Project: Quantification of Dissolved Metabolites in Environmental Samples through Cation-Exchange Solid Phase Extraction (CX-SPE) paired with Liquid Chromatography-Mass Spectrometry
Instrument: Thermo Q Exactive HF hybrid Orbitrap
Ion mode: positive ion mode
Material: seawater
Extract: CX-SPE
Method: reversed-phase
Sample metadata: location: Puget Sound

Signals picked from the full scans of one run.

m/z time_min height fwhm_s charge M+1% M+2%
286.157 7.52 2.2e5 3 1 29 12
102.092 7.52 1.6e5 1 - - -
235.076 7.52 9.0e4 6 - - -
330.180 7.52 6.3e4 3 - - -
158.154 7.53 4.5e5 3 1 11 -
142.034 7.53 1.7e5 107 - - -
173.096 7.53 7.8e4 4 - - -
123.551 7.53 7.2e4 43 - - -
331.133 7.53 4.5e5 4 1 20 -
334.180 7.53 1.1e5 5 - - -
261.149 7.53 6.9e4 4 - - -
219.102 7.54 2.6e5 3 1 17 -
384.181 7.54 1.9e5 5 1 29 -
190.123 7.54 1.1e5 3 - - -
264.160 7.54 1.1e5 5 - - -
214.943 7.54 6.7e4 102 - - -
306.149 7.55 6.6e4 11 - - -
102.041 7.56 1.2e5 3 - - -
199.076 7.56 7.5e4 4 - - -
102.092 7.57 1.5e5 3 - - -
177.128 7.57 1.3e5 4 - - -
253.086 7.58 1.8e5 3 1 22 -
182.033 7.58 6.8e4 158 - - -
114.018 7.59 2.1e5 74 - - -
172.170 7.59 8.8e4 4 - - -
162.547 7.59 6.6e4 49 - - -
225.095 7.59 1.7e5 3 - - -
247.246 7.60 7.3e4 20 - - -
102.092 7.60 1.6e5 3 - - -
124.544 7.61 3.1e5 90 - - -
268.064 7.62 1.0e5 9 - - -
241.086 7.63 1.0e5 3 - - -
116.015 7.65 8.5e4 64 - - -
140.015 7.65 7.6e4 96 - - -
253.041 7.67 9.7e4 2 - - -
227.107 7.67 6.5e4 3 - - -
211.115 7.67 1.8e5 3 - - -
168.050 7.67 1.8e5 2 - - -
232.528 7.67 7.5e4 2 - - -
386.999 7.68 7.1e4 2 - - -
175.535 7.68 2.0e5 5 - - -
255.011 7.68 1.8e5 6 - - -
159.560 7.68 1.2e5 6 - - -
276.091 7.68 1.1e5 5 - - -
200.067 7.68 8.8e4 6 - - -
183.989 7.68 6.3e4 2 - - -
298.042 7.69 3.9e5 5 - - -
147.035 7.69 1.5e5 3 - - -
314.090 7.69 1.5e5 3 - - -
195.550 7.69 1.1e5 2 - - -
267.104 7.69 1.1e5 4 - - -
369.621 7.69 1.0e5 4 - - -
246.058 7.69 1.8e5 4 - - -
303.076 7.69 1.6e5 6 - - -
316.053 7.69 1.3e5 5 - - -
354.089 7.69 1.2e5 5 - - -
330.059 7.69 1.1e5 5 - - -
202.043 7.69 1.0e5 6 - - -
545.123 7.69 1.0e5 5 - - -
284.074 7.69 1.0e5 4 - - -
293.168 7.69 8.1e4 9 - - -
283.095 7.69 7.7e4 3 - - -
391.065 7.69 7.0e4 4 - - -
501.096 7.70 3.5e5 4 1 21 38
716.175 7.70 2.3e5 4 1 46 -
209.578 7.70 2.2e5 6 - - -
425.097 7.70 2.1e5 3 - - -
323.091 7.70 1.9e5 5 - - -
343.062 7.70 1.9e5 2 - - -
201.044 7.70 1.7e5 5 - - -
455.129 7.70 1.6e5 3 - - -
281.578 7.70 1.5e5 2 - - -
554.099 7.70 1.2e5 5 - - -
367.606 7.70 1.1e5 2 - - -
217.082 7.70 1.0e5 4 - - -
374.099 7.70 1.0e5 2 - - -
255.076 7.70 9.3e4 5 - - -
177.552 7.70 9.2e4 5 - - -
323.047 7.70 7.3e4 2 - - -
295.003 7.70 7.0e4 2 - - -
341.601 7.70 4.3e5 3 2 40 -
317.091 7.70 3.6e5 5 - - -
489.147 7.70 3.4e5 2 - - -
453.628 7.70 3.3e5 2 - - -
172.957 7.70 3.1e5 7 - - -
315.096 7.70 2.8e5 4 - - -
287.071 7.70 2.7e5 4 2 43 -
331.615 7.70 2.6e5 3 2 50 -
119.063 7.70 2.4e5 4 - - -
159.027 7.70 1.9e5 3 - - -
180.573 7.70 1.8e5 6 - - -
288.071 7.70 1.8e5 3 - - -
373.099 7.70 1.8e5 3 - - -
212.074 7.70 1.5e5 7 - - -
458.129 7.70 1.5e5 2 - - -
209.074 7.70 1.3e5 6 - - -
341.615 7.70 1.3e5 2 - - -
286.095 7.70 1.2e5 4 - - -
252.046 7.70 1.2e5 6 - - -
367.106 7.70 1.2e5 3 - - -
356.092 7.70 1.2e5 2 - - -
159.025 7.70 1.1e5 3 - - -
409.056 7.70 1.1e5 4 - - -
560.673 7.70 1.1e5 2 2 65 -
263.580 7.70 9.3e4 4 - - -
444.199 7.70 8.8e4 5 - - -
185.559 7.70 8.5e4 2 - - -
303.589 7.70 8.3e4 3 - - -
312.943 7.70 8.1e4 5 - - -
145.170 7.70 6.7e4 12 - - -
286.073 7.71 4.0e5 3 2 22 -
197.048 7.71 3.8e5 4 - - -
364.118 7.71 2.8e5 5 - - -
341.065 7.71 2.8e5 4 - - -
372.101 7.71 2.5e5 2 2 54 -
122.060 7.71 2.2e5 822 - - -
462.154 7.71 2.1e5 3 2 55 -
487.152 7.71 2.0e5 3 - - -
217.562 7.71 1.7e5 4 - - -
224.012 7.71 1.4e5 7 - - -
371.086 7.71 1.4e5 4 - - -
245.588 7.71 1.3e5 4 - - -
213.797 7.71 1.2e5 3 - - -
213.859 7.71 1.1e5 3 - - -
459.127 7.71 1.1e5 2 - - -
302.589 7.71 1.1e5 3 - - -
526.145 7.71 1.0e5 4 - - -
252.973 7.71 9.9e4 5 - - -
392.636 7.71 9.6e4 3 - - -
209.987 7.71 9.3e4 6 - - -
117.733 7.71 8.9e4 2 - - -
181.573 7.71 8.2e4 4 - - -
283.074 7.71 3.7e5 3 - - -
369.101 7.71 3.2e5 2 2 42 -
348.610 7.71 3.1e5 2 - - -
237.091 7.71 3.0e5 2 - - -
222.893 7.71 3.0e5 2 - - -
345.086 7.71 2.3e5 4 - - -
404.583 7.71 2.2e5 4 2 61 -
261.563 7.71 2.2e5 3 - - -
355.613 7.71 2.1e5 3 - - -
617.666 7.71 2.0e5 2 2 59 -
255.102 7.71 2.0e5 3 - - -
354.033 7.71 2.0e5 5 - - -
159.011 7.71 1.8e5 3 - - -
197.046 7.71 1.7e5 4 - - -
170.027 7.71 1.5e5 3 - - -
142.000 7.71 1.5e5 3 - - -
168.547 7.71 1.4e5 5 - - -
382.043 7.71 1.4e5 6 - - -
447.347 7.71 1.2e5 3 - - -
296.000 7.71 1.1e5 4 - - -
283.593 7.71 1.0e5 5 - - -
397.086 7.71 1.0e5 5 - - -
341.017 7.71 8.9e4 6 - - -
357.079 7.71 8.9e4 2 - - -
378.170 7.71 6.4e4 5 - - -
254.574 7.72 4.2e5 4 - - -
255.116 7.72 3.7e5 2 - - -
281.078 7.72 2.7e5 3 - - -
450.083 7.72 2.2e5 4 - - -
715.181 7.72 2.0e5 3 - - -
295.601 7.72 2.0e5 3 - - -
491.110 7.72 1.7e5 4 - - -
347.590 7.72 1.6e5 2 - - -
91.042 7.72 1.5e5 3 - - -
286.614 7.72 1.4e5 4 - - -
218.090 7.72 1.4e5 3 - - -
214.320 7.72 1.3e5 4 - - -
384.040 7.72 1.2e5 5 - - -
216.561 7.72 1.2e5 4 - - -
271.097 7.72 1.1e5 5 - - -
334.181 7.72 9.9e4 3 - - -
218.085 7.72 8.6e4 4 - - -
381.629 7.72 8.1e4 2 - - -
136.076 7.72 7.6e4 5 - - -
420.082 7.72 6.3e4 2 - - -
544.119 7.72 3.6e5 4 - - -
362.615 7.72 2.6e5 3 - - -
511.627 7.72 2.2e5 4 - - -
198.046 7.72 1.6e5 4 - - -
255.573 7.72 1.5e5 3 - - -
110.522 7.72 1.5e5 2 - - -
506.111 7.72 1.1e5 4 - - -
192.057 7.72 1.1e5 6 - - -
474.646 7.72 1.1e5 2 - - -
356.059 7.72 9.7e4 5 - - -
116.053 7.72 8.5e4 41 - - -
554.147 7.72 7.0e4 3 - - -
612.652 7.72 6.9e4 4 - - -
181.072 7.73 3.5e5 7 - - -
280.023 7.73 2.7e5 6 - - -
189.562 7.73 2.6e5 5 - - -
102.092 7.73 1.8e5 8 - - -
210.075 7.73 1.5e5 5 - - -
343.091 7.73 1.5e5 5 - - -
318.556 7.73 1.1e5 5 - - -
117.998 7.73 1.1e5 5 - - -
91.029 7.73 1.1e5 5 - - -
364.155 7.73 7.5e4 2 - - -
348.275 7.73 2.2e5 3 - - -
200.586 7.73 2.2e5 6 - - -
195.050 7.73 2.1e5 2 - - -
296.038 7.73 1.9e5 5 - - -
283.006 7.73 1.8e5 6 - - -
282.020 7.73 1.5e5 6 - - -
200.038 7.73 1.4e5 4 - - -
197.565 7.73 9.4e4 7 - - -
295.003 7.73 8.8e4 2 - - -
203.107 7.73 8.3e4 4 - - -
210.058 7.73 8.1e4 42 - - -
200.045 7.74 2.7e5 6 - - -
210.572 7.74 2.4e5 7 - - -
197.569 7.74 2.2e5 4 - - -
180.544 7.74 1.9e5 2 - - -
219.101 7.74 1.5e5 4 - - -
324.033 7.74 1.4e5 6 - - -
195.974 7.74 1.4e5 7 - - -
184.540 7.74 8.8e4 5 - - -
336.160 7.74 8.4e4 4 - - -
254.118 7.74 8.1e4 3 - - -
99.532 7.74 7.7e4 9 - - -
331.037 7.74 6.9e4 3 - - -
293.168 7.74 6.5e4 3 - - -
237.001 7.74 2.8e5 7 - - -
147.035 7.74 1.2e5 2 - - -
195.138 7.74 8.2e4 6 - - -
188.561 7.75 3.5e5 6 - - -
227.070 7.75 2.8e5 3 - - -
329.040 7.75 2.1e5 7 - - -
228.062 7.75 2.0e5 3 - - -
295.227 7.75 9.7e4 3 - - -
323.047 7.75 8.6e4 3 - - -
208.079 7.75 1.4e5 4 - - -
148.019 7.76 8.3e4 52 - - -
232.528 7.76 8.0e4 3 - - -
177.091 7.77 2.8e5 4 - - -
111.541 7.77 2.3e5 208 - - -
180.575 7.77 1.6e5 2 - - -
350.175 7.77 1.1e5 8 - - -
253.041 7.77 9.7e4 4 - - -
277.155 7.77 8.2e4 2 - - -
131.974 7.77 7.2e4 49 - - -
141.051 7.77 1.4e5 126 - - -
214.905 7.77 1.1e5 3 - - -
253.086 7.77 1.0e5 9 - - -
298.144 7.77 7.0e4 3 - - -
267.118 7.77 6.4e4 3 - - -
260.113 7.77 6.4e4 27 - - -
317.139 7.78 6.3e4 3 - - -
129.052 7.78 7.4e4 43 - - -
258.207 7.79 1.5e5 3 - - -
235.133 7.79 8.5e4 3 - - -
115.958 7.79 6.3e4 101 - - -
102.092 7.80 1.6e5 3 - - -
233.118 7.80 9.8e4 11 - - -
478.151 7.80 6.4e4 7 - - -
124.041 7.81 1.3e5 6 - - -
150.014 7.81 6.2e4 58 - - -
193.564 7.81 3.9e5 3 2 22 -
116.002 7.81 2.0e5 132 - - -
270.153 7.81 1.7e5 3 - - -
242.121 7.82 1.3e5 3 - - -
126.990 7.82 7.6e4 140 - - -
406.148 7.82 6.5e4 4 - - -
199.169 7.83 6.9e4 7 - - -
189.091 7.84 1.0e5 3 - - -
158.003 7.84 4.2e5 85 - - -
320.165 7.84 6.5e4 9 - - -
241.123 7.84 6.3e4 3 - - -
143.997 7.85 4.0e5 90 - - -
181.065 7.85 7.5e4 3 - - -
102.092 7.85 1.6e5 2 - - -
153.033 7.85 9.1e4 222 - - -
268.064 7.86 1.2e5 17 - - -
315.149 7.86 1.1e5 12 - - -
155.991 7.86 7.5e4 247 - - -
102.092 7.87 1.7e5 14 - - -
255.159 7.88 4.4e5 4 1 20 -
272.186 7.88 1.6e5 3 1 20 -
208.596 7.88 6.6e4 4 - - -
152.995 7.88 1.9e5 342 - - -
179.107 7.88 1.4e5 4 - - -
300.217 7.88 8.2e4 3 - - -
262.238 7.89 7.4e4 14 - - -
172.170 7.91 3.4e5 3 - - -
283.097 7.91 2.8e5 3 1 23 -
364.191 7.91 1.1e5 8 - - -
222.565 7.91 8.3e4 3 - - -
300.123 7.91 7.8e4 3 - - -
176.014 7.91 7.3e4 48 - - -
237.091 7.91 6.4e4 3 - - -
101.985 7.91 1.3e5 246 - - -
217.122 7.91 1.0e5 6 - - -
98.513 7.92 2.8e5 152 - - -
305.207 7.92 6.5e4 75 - - -
193.564 7.92 4.5e5 5 2 24 -
186.185 7.93 2.0e5 4 - - -
282.113 7.93 1.1e5 3 - - -
287.106 7.93 8.4e4 3 - - -
315.138 7.93 6.3e4 3 - - -
384.181 7.94 8.1e4 6 - - -
180.175 7.94 7.1e4 5 - - -
206.154 7.95 3.6e5 4 1 15 -
266.173 7.95 2.0e5 4 - - -
289.249 7.95 1.7e5 4 1 21 -
198.185 7.95 1.1e5 5 - - -
319.139 7.95 7.2e4 2 - - -
182.599 7.95 6.8e4 5 - - -
209.077 7.95 1.5e5 8 - - -
247.166 7.95 1.4e5 4 - - -
102.041 7.95 9.5e4 3 - - -
222.894 7.95 6.3e4 16 - - -
269.147 7.96 1.5e5 4 - - -
331.133 7.96 1.3e5 5 1 31 -
292.223 7.96 8.4e4 4 - - -
225.544 7.96 9.9e4 3 - - -
231.159 7.97 2.8e5 3 1 13 -
213.149 7.97 1.2e5 2 - - -
196.597 7.97 1.2e5 2 - - -
176.083 7.97 1.1e5 3 - - -
306.026 7.97 1.0e5 8 - - -
102.027 7.97 7.7e4 3 - - -
351.160 7.98 1.1e5 3 - - -
232.191 7.98 7.3e4 9 - - -
245.079 7.99 4.1e5 4 1 13 -
190.050 7.99 2.1e5 5 1 17 -
268.155 7.99 1.8e5 4 - - -
192.565 8.00 1.6e5 4 - - -
421.049 8.00 1.7e5 8 1 27 48
220.070 8.00 8.1e4 3 - - -
172.052 8.00 7.4e4 3 - - -
222.092 8.00 6.9e4 3 - - -
179.107 8.01 2.0e5 4 1 12 -
114.039 8.01 6.6e4 24 - - -
155.529 8.01 6.4e4 4 - - -
319.133 8.02 8.4e4 6 - - -
467.153 8.02 6.6e4 3 - - -
94.546 8.04 1.3e5 26 - - -
215.164 8.04 9.2e4 4 - - -
219.048 8.05 2.3e5 4 1 14 -
187.546 8.05 1.1e5 4 - - -
229.123 8.05 7.4e4 3 - - -
182.552 8.05 6.7e4 3 - - -
211.054 8.05 2.1e5 3 2 16 -
267.102 8.05 9.9e4 3 - - -
239.107 8.05 7.3e4 3 - - -
209.077 8.06 1.5e5 45 - - -
264.106 8.06 7.0e4 3 - - -
243.102 8.06 7.4e4 10 - - -
102.041 8.07 9.7e4 5 - - -
252.244 8.07 1.6e5 10 1 18 -
331.191 8.07 1.1e5 4 1 21 -
478.151 8.07 9.5e4 4 - - -
167.999 8.08 1.0e5 197 - - -
102.027 8.10 1.1e5 7 - - -
281.999 8.10 9.1e4 3 - - -
128.036 8.10 6.3e4 21 - - -
255.102 8.11 2.4e5 3 1 20 -
284.128 8.11 9.9e4 14 - - -
181.090 8.11 2.1e5 32 - - -
102.092 8.11 1.5e5 8 - - -
225.091 8.11 1.3e5 33 1 21 -
98.995 8.12 1.3e5 255 - - -
271.133 8.12 8.1e4 4 - - -
267.207 8.12 7.6e4 15 - - -
225.544 8.12 6.4e4 3 - - -
278.175 8.12 1.1e5 3 - - -
336.160 8.12 7.4e4 6 - - -
233.117 8.13 4.4e5 3 1 16 -
245.117 8.13 1.4e5 3 1 20 -
175.112 8.13 6.4e4 4 - - -
285.149 8.14 7.0e4 3 - - -
239.164 8.16 1.2e5 3 - - -
111.021 8.16 4.2e5 27 - - -
227.203 8.16 6.7e4 13 - - -
267.138 8.17 1.2e5 3 - - -
191.107 8.18 1.4e5 3 - - -
315.149 8.18 9.6e4 7 - - -
169.009 8.18 8.7e4 268 - - -
187.546 8.18 8.4e4 4 - - -
125.038 8.19 1.7e5 285 - - -
223.163 8.20 1.1e5 56 - - -
257.081 8.20 6.5e4 7 - - -
200.570 8.20 1.4e5 3 - - -
221.084 8.21 1.2e5 3 2 31 -
201.091 8.21 9.9e4 6 - - -
297.112 8.21 1.0e5 3 - - -
279.102 8.21 8.6e4 3 - - -
183.140 8.22 8.0e4 34 - - -
102.041 8.23 1.1e5 8 - - -
102.028 8.24 1.5e5 10 - - -
111.021 8.25 4.0e5 19 - - -
179.037 8.26 1.0e5 83 - - -
448.249 8.26 8.4e4 4 1 27 -
178.991 8.26 7.0e4 281 - - -
102.092 8.26 1.8e5 11 - - -
124.041 8.27 1.5e5 115 - - -
209.096 8.28 6.6e4 3 - - -
319.133 8.28 3.3e5 4 1 22 -
